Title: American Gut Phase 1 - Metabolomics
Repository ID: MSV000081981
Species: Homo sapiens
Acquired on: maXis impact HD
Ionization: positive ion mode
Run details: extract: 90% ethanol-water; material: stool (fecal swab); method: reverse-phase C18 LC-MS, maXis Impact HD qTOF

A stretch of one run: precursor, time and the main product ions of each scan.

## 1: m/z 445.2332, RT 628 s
* 161.0782 (47)
* 259.0738 (41)
* 295.1881 (49)
* 308.3031 (43)
* 341.1912 (95)
* 399.2406 (193)
* 400.2398 (43)
* 431.7132 (49)
* 443.2939 (185)
* 445.2391 (1000)

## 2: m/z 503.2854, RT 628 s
* 179.1052 (50)
* 341.1938 (46)
* 376.7954 (50)
* 399.2356 (131)
* 457.2727 (280)
* 459.2813 (38)
* 495.8208 (48)
* 500.2450 (58)
* 501.0052 (69)
* 501.2791 (67)
* 501.3285 (88)
* 501.3740 (138)
* 501.5222 (40)
* 503.2809 (1000)

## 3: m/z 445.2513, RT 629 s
* 90.0596 (231)
* 90.9748 (231)
* 103.0398 (231)
* 147.1172 (298)
* 148.0653 (260)
* 219.0920 (183)
* 249.1867 (260)
* 285.1252 (202)
* 399.2353 (394)
* 400.2203 (212)
* 417.2589 (202)
* 427.0927 (240)
* 443.3042 (1000)
* 443.3298 (731)

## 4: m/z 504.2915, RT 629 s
* 150.0930 (265)
* 183.0690 (313)
* 249.1883 (229)
* 301.1283 (325)
* 311.1785 (289)
* 336.9963 (374)
* 369.0004 (277)
* 375.2364 (265)
* 399.2306 (253)
* 400.2610 (422)
* 439.1973 (217)
* 485.3998 (277)
* 501.2879 (530)
* 504.2910 (1000)

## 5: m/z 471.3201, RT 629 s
* 109.0991 (680)
* 133.0826 (640)
* 148.1215 (620)
* 236.0493 (600)
* 427.0122 (340)
* 468.3672 (420)
* 468.4413 (740)
* 468.5502 (580)
* 469.2248 (340)
* 469.2660 (1000)
* 469.3052 (600)
* 469.5493 (460)

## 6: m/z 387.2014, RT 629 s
* 158.9649 (43)
* 283.1483 (47)
* 295.1889 (37)
* 299.0607 (43)
* 318.9644 (47)
* 321.1564 (37)
* 341.1941 (43)
* 342.2091 (71)
* 365.3194 (65)
* 383.1914 (34)
* 385.2597 (315)
* 385.3150 (47)
* 387.1981 (1000)

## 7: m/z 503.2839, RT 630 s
* 221.1315 (42)
* 268.7925 (38)
* 318.9469 (44)
* 332.2117 (46)
* 335.1732 (42)
* 354.2283 (36)
* 358.9318 (36)
* 399.2435 (113)
* 427.3066 (38)
* 457.1673 (40)
* 457.2720 (100)
* 501.3427 (84)
* 501.3763 (100)
* 503.2785 (1000)

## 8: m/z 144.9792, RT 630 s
* 121.9651 (1000)
* 131.9601 (326)
* 144.9827 (210)

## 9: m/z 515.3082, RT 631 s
* 256.2587 (177)
* 263.0406 (134)
* 265.3166 (189)
* 329.1008 (189)
* 388.3148 (201)
* 411.2794 (195)
* 417.2585 (140)
* 468.7271 (177)
* 469.3051 (152)
* 496.8395 (122)
* 512.3943 (195)
* 512.5180 (195)
* 513.3442 (299)
* 515.3069 (1000)
